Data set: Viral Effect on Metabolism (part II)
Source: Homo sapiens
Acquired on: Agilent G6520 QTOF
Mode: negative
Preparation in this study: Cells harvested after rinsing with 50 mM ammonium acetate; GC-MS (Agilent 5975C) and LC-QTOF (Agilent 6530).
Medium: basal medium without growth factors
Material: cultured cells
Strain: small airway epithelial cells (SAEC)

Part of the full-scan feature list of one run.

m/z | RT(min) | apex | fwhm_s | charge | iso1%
276.049 | 1.92 | 1.3e3 | 9 | - | -
563.351 | 1.92 | 1.2e3 | 21 | - | -
217.100 | 1.92 | 1.1e3 | 15 | - | -
423.105 | 1.92 | 1.1e3 | 5 | - | -
325.020 | 1.94 | 2.1e3 | 4 | - | -
515.287 | 1.94 | 2.0e3 | 8 | - | -
546.459 | 1.94 | 1.7e3 | 18 | - | -
682.587 | 1.94 | 1.6e3 | 11 | 1 | 58
457.285 | 1.94 | 1.6e3 | 12 | - | -
234.051 | 1.94 | 1.4e3 | 15 | - | -
490.291 | 1.94 | 1.1e3 | 8 | - | -
232.924 | 1.94 | 1.1e3 | 9 | - | -
517.285 | 1.95 | 2.3e3 | 18 | - | -
188.939 | 1.95 | 2.2e3 | 21 | - | -
204.913 | 1.95 | 2.1e3 | 30 | - | -
600.504 | 1.95 | 1.6e3 | 23 | - | -
637.354 | 1.95 | 1.6e3 | 12 | - | -
430.245 | 1.95 | 1.4e3 | 17 | - | -
261.127 | 1.97 | 1.5e3 | 37 | - | -
538.332 | 1.97 | 1.2e3 | 11 | - | -
684.595 | 1.97 | 1.0e3 | 15 | - | -
554.330 | 1.97 | 1.0e3 | 8 | - | -
603.352 | 1.99 | 1.1e3 | 5 | - | -
263.040 | 2.02 | 1.3e3 | 11 | - | -
477.326 | 2.02 | 1.2e3 | 11 | - | -
539.521 | 2.04 | 2.7e3 | 28 | - | -
415.305 | 2.05 | 1.3e3 | 5 | - | -
597.521 | 2.07 | 1.6e3 | 13 | - | -
508.472 | 2.09 | 2.5e3 | 25 | 1 | 47
186.975 | 2.09 | 1.6e3 | 16 | - | -
450.342 | 2.09 | 1.2e3 | 14 | - | -
223.027 | 2.10 | 1.9e3 | 28 | - | -
510.486 | 2.10 | 1.7e3 | 25 | 1 | 54
195.040 | 2.10 | 1.1e3 | 8 | - | -
420.259 | 2.10 | 1.1e3 | 11 | - | -
134.976 | 2.10 | 1.1e3 | 16 | - | -
171.101 | 2.10 | 1.0e3 | 17 | - | -
313.077 | 2.12 | 1.7e3 | 18 | - | -
373.292 | 2.12 | 1.4e3 | 25 | - | -
448.265 | 2.12 | 1.2e3 | 11 | - | -
265.252 | 2.12 | 1.2e3 | 11 | - | -
375.306 | 2.12 | 1.2e3 | 6 | - | -
503.273 | 2.12 | 1.0e3 | 10 | - | -
447.192 | 2.12 | 1.0e3 | 15 | - | -
239.063 | 2.14 | 2.0e3 | 8 | - | -
390.325 | 2.14 | 1.2e3 | 21 | - | -
137.034 | 2.14 | 1.0e3 | 9 | - | -
341.304 | 2.15 | 2.7e3 | 14 | - | -
598.535 | 2.15 | 2.1e3 | 25 | - | -
265.107 | 2.15 | 2.0e3 | 12 | - | -
223.073 | 2.15 | 1.7e3 | 16 | - | -
401.324 | 2.15 | 1.6e3 | 18 | - | -
165.038 | 2.15 | 1.5e3 | 12 | - | -
329.155 | 2.15 | 1.4e3 | 14 | - | -
415.312 | 2.15 | 1.3e3 | 9 | - | -
233.185 | 2.15 | 1.1e3 | 14 | - | -
239.236 | 2.17 | 2.5e3 | 13 | - | -
343.321 | 2.17 | 2.1e3 | 12 | 1 | 27
646.611 | 2.17 | 1.5e3 | 30 | 1 | 53
148.040 | 2.19 | 1.7e3 | 15 | - | -
225.084 | 2.19 | 1.6e3 | 16 | - | -
369.275 | 2.19 | 1.5e3 | 19 | - | -
390.810 | 2.19 | 1.3e3 | 17 | - | -
133.066 | 2.19 | 1.0e3 | 12 | - | -
166.050 | 2.20 | 2.0e3 | 15 | - | -
359.163 | 2.20 | 1.1e3 | 10 | - | -
267.095 | 2.20 | 1.1e3 | 12 | - | -
220.178 | 2.22 | 3.0e3 | 15 | - | -
253.078 | 2.22 | 2.4e3 | 11 | - | -
388.815 | 2.22 | 1.4e3 | 45 | - | -
299.116 | 2.22 | 1.3e3 | 11 | - | -
386.817 | 2.22 | 1.2e3 | 122 | - | -
352.855 | 2.24 | 1.5e3 | 38 | - | -
354.853 | 2.24 | 1.4e3 | 18 | - | -
401.129 | 2.25 | 1.9e3 | 10 | - | -
212.074 | 2.27 | 1.8e3 | 12 | - | -
379.078 | 2.29 | 2.7e3 | 9 | - | -
202.054 | 2.30 | 3.0e3 | 8 | - | -
123.011 | 2.30 | 2.3e3 | 13 | - | -
220.066 | 2.30 | 1.6e3 | 12 | - | -
286.046 | 2.30 | 1.5e3 | 13 | - | -
906.587 | 2.30 | 1.2e3 | 7 | 1 | 69
302.067 | 2.30 | 1.1e3 | 6 | - | -
383.123 | 2.30 | 1.1e3 | 11 | - | -
934.616 | 2.30 | 1.1e3 | 7 | 1 | 66
274.049 | 2.30 | 1.1e3 | 5 | - | -
137.936 | 2.30 | 1.0e3 | 5 | - | -
730.528 | 2.30 | 1.0e3 | 4 | - | -
155.947 | 2.32 | 3.0e3 | 6 | - | -
196.994 | 2.32 | 3.0e3 | 5 | - | -
337.234 | 2.32 | 3.0e3 | 52 | 1 | 28
168.965 | 2.32 | 3.0e3 | 7 | - | -
297.152 | 2.32 | 2.9e3 | 9 | - | -
279.232 | 2.32 | 2.8e3 | 8 | - | -
242.175 | 2.32 | 2.7e3 | 5 | - | -
271.031 | 2.32 | 2.6e3 | 5 | - | -
1031.978 | 2.32 | 2.6e3 | 4 | 1 | 77
365.108 | 2.32 | 2.5e3 | 6 | - | -
267.232 | 2.32 | 2.4e3 | 4 | - | -
365.262 | 2.32 | 2.2e3 | 34 | - | -
866.006 | 2.32 | 2.1e3 | 8 | - | -
367.356 | 2.32 | 2.0e3 | 9 | - | -
855.977 | 2.32 | 2.0e3 | 7 | - | -
262.073 | 2.32 | 1.9e3 | 8 | - | -
994.032 | 2.32 | 1.9e3 | 7 | - | -
323.218 | 2.32 | 1.8e3 | 9 | - | -
827.985 | 2.32 | 1.8e3 | 7 | - | -
312.988 | 2.32 | 1.7e3 | 4 | - | -
225.184 | 2.32 | 1.7e3 | 7 | - | -
896.015 | 2.32 | 1.6e3 | 7 | - | -
311.295 | 2.32 | 1.6e3 | 8 | - | -
1010.025 | 2.32 | 1.5e3 | 9 | - | -
112.986 | 2.32 | 1.5e3 | 16 | - | -
307.004 | 2.32 | 1.5e3 | 11 | - | -
1022.057 | 2.32 | 1.5e3 | 7 | - | -
1008.029 | 2.32 | 1.4e3 | 9 | - | -
933.998 | 2.32 | 1.3e3 | 6 | - | -
195.038 | 2.32 | 1.3e3 | 8 | - | -
151.053 | 2.32 | 1.3e3 | 7 | - | -
297.226 | 2.32 | 1.3e3 | 6 | - | -
263.100 | 2.32 | 1.2e3 | 8 | - | -
271.225 | 2.32 | 1.2e3 | 9 | - | -
1016.988 | 2.32 | 1.2e3 | 9 | - | -
391.085 | 2.32 | 1.1e3 | 4 | - | -
381.371 | 2.32 | 1.1e3 | 8 | - | -
232.924 | 2.34 | 2.9e3 | 5 | - | -
183.006 | 2.34 | 2.4e3 | 10 | - | -
199.169 | 2.34 | 2.2e3 | 48 | - | -
207.013 | 2.34 | 2.0e3 | 6 | - | -
291.100 | 2.34 | 1.9e3 | 7 | - | -
156.947 | 2.34 | 1.8e3 | 8 | - | -
127.003 | 2.34 | 1.6e3 | 12 | - | -
129.091 | 2.34 | 1.5e3 | 22 | - | -
239.084 | 2.34 | 1.5e3 | 4 | - | -
691.974 | 2.34 | 1.4e3 | 15 | - | -
330.990 | 2.34 | 1.3e3 | 5 | - | -
213.185 | 2.34 | 1.2e3 | 20 | - | -
449.161 | 2.34 | 1.1e3 | 4 | - | -
138.020 | 2.35 | 1.2e3 | 13 | - | -
128.035 | 2.35 | 1.1e3 | 5 | - | -
715.973 | 2.37 | 3.1e3 | 8 | - | -
165.032 | 2.37 | 1.9e3 | 10 | - | -
605.997 | 2.37 | 1.9e3 | 10 | - | -
826.530 | 2.37 | 1.8e3 | 7 | - | -
783.002 | 2.37 | 1.5e3 | 8 | - | -
812.544 | 2.37 | 1.5e3 | 6 | - | -
693.971 | 2.37 | 1.4e3 | 7 | - | -
880.575 | 2.37 | 1.4e3 | 7 | - | -
1015.988 | 2.37 | 1.3e3 | 12 | - | -
840.573 | 2.37 | 1.2e3 | 8 | - | -
282.251 | 2.37 | 1.2e3 | 25 | - | -
802.577 | 2.39 | 3.1e3 | 6 | 1 | 60
697.483 | 2.39 | 3.0e3 | 5 | - | -
758.565 | 2.39 | 3.0e3 | 5 | - | -
730.539 | 2.39 | 2.9e3 | 5 | - | -
797.548 | 2.39 | 2.7e3 | 8 | - | -
830.596 | 2.39 | 2.5e3 | 4 | - | -
756.554 | 2.39 | 2.5e3 | 6 | - | -
842.584 | 2.39 | 2.4e3 | 5 | 1 | 59
814.557 | 2.39 | 2.0e3 | 5 | 1 | 45
784.580 | 2.39 | 1.9e3 | 7 | - | -
642.483 | 2.39 | 1.8e3 | 5 | - | -
659.499 | 2.39 | 1.6e3 | 6 | - | -
732.521 | 2.39 | 1.4e3 | 5 | - | -
685.516 | 2.39 | 1.4e3 | 7 | - | -
643.470 | 2.39 | 1.3e3 | 8 | - | -
657.484 | 2.39 | 1.3e3 | 6 | - | -
707.514 | 2.39 | 1.1e3 | 5 | - | -
554.338 | 2.40 | 2.8e3 | 4 | - | -
556.325 | 2.40 | 2.4e3 | 4 | - | -
211.131 | 2.40 | 1.2e3 | 10 | - | -
277.122 | 2.40 | 1.1e3 | 7 | - | -
369.102 | 2.40 | 1.0e3 | 16 | - | -
433.294 | 2.42 | 2.3e3 | 26 | - | -
581.365 | 2.42 | 2.1e3 | 10 | - | -
278.175 | 2.42 | 1.5e3 | 6 | - | -
461.295 | 2.42 | 1.2e3 | 10 | - | -
584.357 | 2.42 | 1.2e3 | 4 | - | -
638.448 | 2.42 | 1.1e3 | 8 | - | -
416.264 | 2.42 | 1.1e3 | 8 | - | -
447.271 | 2.42 | 1.1e3 | 81 | - | -
754.563 | 2.44 | 1.4e3 | 4 | - | -
728.551 | 2.45 | 2.7e3 | 13 | 1 | 40
768.550 | 2.45 | 2.5e3 | 9 | - | -
296.081 | 2.45 | 2.5e3 | 7 | - | -
746.517 | 2.45 | 1.7e3 | 5 | - | -
745.553 | 2.47 | 2.0e3 | 16 | - | -
720.497 | 2.47 | 1.5e3 | 8 | - | -
739.518 | 2.47 | 1.4e3 | 9 | - | -
233.000 | 2.47 | 1.3e3 | 7 | - | -
132.936 | 2.49 | 1.3e3 | 35 | - | -
744.951 | 2.50 | 3.1e3 | 20 | - | -
122.968 | 2.50 | 2.0e3 | 31 | - | -
332.058 | 2.50 | 1.1e3 | 10 | - | -
194.984 | 2.50 | 1.0e3 | 12 | - | -
670.478 | 2.52 | 1.9e3 | 9 | 1 | 55
287.100 | 2.52 | 1.4e3 | 55 | - | -
407.278 | 2.52 | 1.3e3 | 28 | - | -
204.913 | 2.52 | 1.1e3 | 24 | - | -
644.959 | 2.54 | 2.7e3 | 27 | - | -
646.477 | 2.54 | 1.4e3 | 9 | - | -
894.944 | 2.55 | 2.6e3 | 16 | - | -
660.459 | 2.55 | 2.4e3 | 8 | 1 | 51
307.015 | 2.55 | 1.4e3 | 19 | - | -
732.516 | 2.57 | 1.2e3 | 8 | - | -
437.106 | 2.57 | 1.1e3 | 6 | - | -
844.945 | 2.59 | 3.1e3 | 17 | 1 | 25
325.021 | 2.59 | 2.1e3 | 9 | - | -
530.965 | 2.59 | 1.6e3 | 30 | - | -
138.941 | 2.59 | 1.4e3 | 36 | - | -
580.963 | 2.59 | 1.3e3 | 39 | 1 | 37
764.550 | 2.59 | 1.1e3 | 12 | - | -
208.935 | 2.59 | 1.1e3 | 25 | - | -
165.021 | 2.60 | 1.4e3 | 7 | - | -
265.026 | 2.60 | 1.3e3 | 11 | - | -
248.053 | 2.60 | 1.3e3 | 8 | - | -
339.034 | 2.62 | 2.4e3 | 34 | 1 | 34
263.044 | 2.62 | 2.3e3 | 5 | - | -
763.569 | 2.62 | 1.5e3 | 22 | - | -
345.086 | 2.62 | 1.4e3 | 11 | - | -
289.074 | 2.62 | 1.3e3 | 17 | - | -
186.974 | 2.62 | 1.1e3 | 65 | - | -
339.200 | 2.64 | 1.3e3 | 6 | - | -
194.062 | 2.64 | 1.2e3 | 7 | - | -
581.370 | 2.64 | 1.1e3 | 9 | - | -
383.116 | 2.64 | 1.0e3 | 32 | - | -
544.965 | 2.65 | 2.8e3 | 34 | - | -
430.973 | 2.65 | 2.5e3 | 53 | - | -
255.027 | 2.65 | 1.6e3 | 22 | - | -
265.029 | 2.65 | 1.1e3 | 8 | - | -
258.921 | 2.65 | 1.1e3 | 25 | - | -
416.266 | 2.67 | 1.1e3 | 53 | - | -
820.569 | 2.69 | 1.2e3 | 13 | - | -
256.058 | 2.70 | 1.3e3 | 8 | - | -
244.984 | 2.70 | 1.1e3 | 17 | - | -
494.968 | 2.72 | 2.6e3 | 53 | - | -
111.019 | 2.72 | 2.1e3 | 22 | - | -
132.997 | 2.72 | 1.5e3 | 47 | - | -
341.027 | 2.72 | 1.4e3 | 18 | - | -
192.070 | 2.72 | 1.3e3 | 59 | - | -
254.076 | 2.72 | 1.0e3 | 21 | - | -
288.071 | 2.74 | 2.6e3 | 24 | - | -
274.054 | 2.74 | 2.2e3 | 47 | - | -
564.400 | 2.74 | 1.1e3 | 7 | - | -
530.288 | 2.75 | 2.1e3 | 7 | - | -
275.104 | 2.75 | 1.8e3 | 86 | - | -
271.026 | 2.75 | 1.5e3 | 31 | - | -
659.510 | 2.75 | 1.2e3 | 9 | - | -
380.975 | 2.77 | 2.8e3 | 67 | - | -
823.547 | 2.77 | 2.5e3 | 9 | 1 | 49
489.279 | 2.77 | 2.3e3 | 12 | 1 | 42
821.538 | 2.77 | 2.0e3 | 9 | 1 | 52
269.042 | 2.77 | 1.5e3 | 67 | - | -
761.565 | 2.77 | 1.2e3 | 9 | - | -
825.559 | 2.79 | 1.8e3 | 10 | - | -
289.072 | 2.79 | 1.5e3 | 12 | - | -
528.273 | 2.79 | 1.4e3 | 5 | 1 | 41
562.380 | 2.79 | 1.2e3 | 10 | - | -
286.048 | 2.79 | 1.1e3 | 25 | - | -
61.989 | 2.80 | 2.7e3 | 62 | - | -
793.506 | 2.80 | 2.1e3 | 10 | 1 | 47
267.091 | 2.80 | 1.5e3 | 33 | - | -
195.045 | 2.80 | 1.0e3 | 20 | - | -
135.049 | 2.82 | 2.8e3 | 26 | - | -
759.521 | 2.82 | 1.4e3 | 10 | 1 | 54
329.088 | 2.82 | 1.1e3 | 28 | - | -
394.974 | 2.84 | 2.4e3 | 58 | - | -
767.487 | 2.84 | 2.2e3 | 10 | 1 | 48
504.277 | 2.84 | 1.1e3 | 9 | - | -
1115.648 | 2.84 | 1.1e3 | 11 | 1 | 59
327.018 | 2.84 | 1.1e3 | 17 | - | -
480.969 | 2.85 | 2.1e3 | 39 | - | -
345.090 | 2.85 | 1.2e3 | 17 | - | -
399.069 | 2.87 | 1.7e3 | 15 | - | -
741.473 | 2.89 | 1.3e3 | 11 | - | -
453.285 | 2.89 | 1.1e3 | 5 | - | -
530.322 | 2.90 | 3.0e3 | 8 | 1 | 35
473.282 | 2.90 | 2.5e3 | 9 | - | -
423.103 | 2.90 | 1.6e3 | 19 | - | -
365.248 | 2.92 | 2.1e3 | 4 | - | -
506.318 | 2.92 | 1.5e3 | 7 | - | -
691.454 | 2.92 | 1.4e3 | 10 | 1 | 58
722.504 | 2.92 | 1.3e3 | 23 | - | -
409.262 | 2.92 | 1.2e3 | 6 | - | -
474.278 | 2.92 | 1.1e3 | 8 | - | -
173.958 | 2.94 | 1.5e3 | 37 | - | -
271.024 | 2.94 | 1.3e3 | 14 | - | -
353.143 | 2.94 | 1.2e3 | 4 | - | -
335.223 | 2.94 | 1.0e3 | 10 | - | -
763.341 | 2.95 | 3.0e3 | 8 | 1 | 41
321.209 | 2.95 | 2.8e3 | 8 | - | -
327.112 | 2.95 | 2.2e3 | 23 | - | -
504.306 | 2.95 | 2.0e3 | 11 | - | -
528.299 | 2.95 | 1.4e3 | 8 | - | -
234.050 | 2.95 | 1.1e3 | 24 | - | -
513.307 | 2.97 | 2.2e3 | 11 | 1 | 35
557.334 | 2.97 | 1.4e3 | 9 | - | -
265.034 | 2.97 | 1.2e3 | 14 | - | -
526.289 | 2.99 | 1.4e3 | 9 | - | -
557.330 | 2.99 | 1.3e3 | 11 | - | -
306.058 | 2.99 | 1.2e3 | 32 | - | -
444.972 | 3.00 | 2.6e3 | 44 | - | -
1089.631 | 3.00 | 1.6e3 | 10 | 1 | 75
709.372 | 3.00 | 1.5e3 | 7 | 1 | 44
289.074 | 3.00 | 1.5e3 | 37 | - | -
307.193 | 3.02 | 1.9e3 | 7 | - | -
263.046 | 3.02 | 1.5e3 | 23 | - | -
257.046 | 3.02 | 1.5e3 | 26 | - | -
233.001 | 3.02 | 1.1e3 | 9 | - | -
275.053 | 3.02 | 1.0e3 | 9 | - | -
721.497 | 3.04 | 2.8e3 | 18 | - | -
820.409 | 3.04 | 2.3e3 | 11 | - | -
433.288 | 3.04 | 1.4e3 | 16 | - | -
351.095 | 3.04 | 1.3e3 | 83 | - | -
453.278 | 3.04 | 1.3e3 | 10 | - | -
368.978 | 3.04 | 1.2e3 | 7 | - | -
529.303 | 3.04 | 1.0e3 | 10 | - | -
485.278 | 3.05 | 2.3e3 | 9 | 1 | 36
778.398 | 3.07 | 1.6e3 | 11 | - | -
635.299 | 3.07 | 1.5e3 | 9 | - | -
330.980 | 3.09 | 3.1e3 | 65 | - | -
695.313 | 3.09 | 1.8e3 | 9 | 1 | 42
693.468 | 3.09 | 1.6e3 | 16 | 1 | 42
474.264 | 3.09 | 1.5e3 | 13 | - | -
529.296 | 3.09 | 1.2e3 | 15 | - | -
821.414 | 3.09 | 1.1e3 | 15 | - | -
651.288 | 3.12 | 2.2e3 | 8 | 1 | 33
325.018 | 3.12 | 1.2e3 | 9 | - | -
255.024 | 3.12 | 1.1e3 | 21 | - | -
291.100 | 3.14 | 1.8e3 | 33 | - | -
165.022 | 3.14 | 1.2e3 | 51 | - | -
403.133 | 3.15 | 1.1e3 | 10 | - | -
395.387 | 3.15 | 1.0e3 | 14 | - | -
194.056 | 3.17 | 1.7e3 | 58 | - | -
211.064 | 3.19 | 2.7e3 | 84 | - | -
339.200 | 3.19 | 2.6e3 | 10 | 1 | 28
792.378 | 3.19 | 1.2e3 | 13 | - | -
607.378 | 3.19 | 1.2e3 | 37 | - | -
393.372 | 3.20 | 2.8e3 | 9 | 1 | 35
421.045 | 3.20 | 1.2e3 | 9 | - | -
407.057 | 3.22 | 1.2e3 | 35 | - | -
256.061 | 3.22 | 1.1e3 | 21 | - | -
344.983 | 3.24 | 2.1e3 | 61 | - | -
415.040 | 3.25 | 1.7e3 | 54 | - | -
749.169 | 3.27 | 1.3e3 | 40 | - | -
448.258 | 3.27 | 1.2e3 | 21 | - | -
339.035 | 3.29 | 1.2e3 | 21 | - | -
667.300 | 3.29 | 1.1e3 | 10 | - | -
257.046 | 3.32 | 1.4e3 | 11 | - | -
321.182 | 3.34 | 1.4e3 | 10 | - | -
653.283 | 3.34 | 1.3e3 | 11 | 1 | 47
339.325 | 3.35 | 2.8e3 | 11 | - | -
383.065 | 3.35 | 1.3e3 | 47 | - | -
421.049 | 3.35 | 1.3e3 | 22 | - | -
365.102 | 3.37 | 2.2e3 | 64 | - | -
363.323 | 3.37 | 1.9e3 | 12 | - | -
285.261 | 3.37 | 1.1e3 | 14 | - | -
297.152 | 3.40 | 2.2e3 | 12 | - | -
543.153 | 3.40 | 1.7e3 | 47 | - | -
181.070 | 3.42 | 1.8e3 | 50 | - | -
244.986 | 3.42 | 1.5e3 | 48 | - | -
183.016 | 3.42 | 1.2e3 | 10 | - | -
539.140 | 3.44 | 2.3e3 | 53 | 1 | 34
749.173 | 3.44 | 1.4e3 | 14 | - | -
744.174 | 3.44 | 1.4e3 | 40 | 1 | 56
765.165 | 3.45 | 1.5e3 | 11 | - | -
194.987 | 3.45 | 1.5e3 | 78 | - | -
439.080 | 3.47 | 2.4e3 | 30 | - | -
313.236 | 3.47 | 1.7e3 | 12 | - | -
355.283 | 3.47 | 1.6e3 | 10 | - | -
387.111 | 3.47 | 1.4e3 | 9 | - | -
312.297 | 3.47 | 1.2e3 | 8 | - | -
333.278 | 3.49 | 2.2e3 | 11 | 1 | 28
335.295 | 3.49 | 1.7e3 | 12 | - | -
381.079 | 3.50 | 2.6e3 | 52 | - | -
686.234 | 3.50 | 2.5e3 | 43 | - | -
424.113 | 3.50 | 1.9e3 | 37 | - | -
461.045 | 3.50 | 1.4e3 | 40 | - | -
499.138 | 3.52 | 1.7e3 | 30 | - | -
915.592 | 3.52 | 1.6e3 | 12 | - | -
698.372 | 3.52 | 1.2e3 | 8 | - | -
913.577 | 3.54 | 2.1e3 | 12 | 1 | 58
759.147 | 3.54 | 1.5e3 | 40 | - | -
911.562 | 3.55 | 1.8e3 | 12 | 1 | 45
1063.297 | 3.55 | 1.2e3 | 34 | - | -
521.169 | 3.57 | 1.9e3 | 48 | - | -
366.111 | 3.57 | 1.7e3 | 35 | - | -
723.182 | 3.57 | 1.6e3 | 43 | - | -
297.275 | 3.57 | 1.3e3 | 6 | - | -
909.546 | 3.59 | 1.9e3 | 13 | 1 | 41
871.562 | 3.59 | 1.8e3 | 12 | 1 | 49
85.030 | 3.59 | 1.3e3 | 55 | - | -
476.163 | 3.60 | 2.0e3 | 20 | - | -
873.577 | 3.60 | 2.0e3 | 14 | 1 | 65
369.112 | 3.60 | 1.1e3 | 25 | - | -
354.245 | 3.62 | 1.9e3 | 10 | - | -
299.258 | 3.62 | 1.8e3 | 11 | - | -
763.163 | 3.62 | 1.2e3 | 39 | - | -
367.247 | 3.62 | 1.1e3 | 10 | - | -
579.205 | 3.62 | 1.1e3 | 32 | - | -
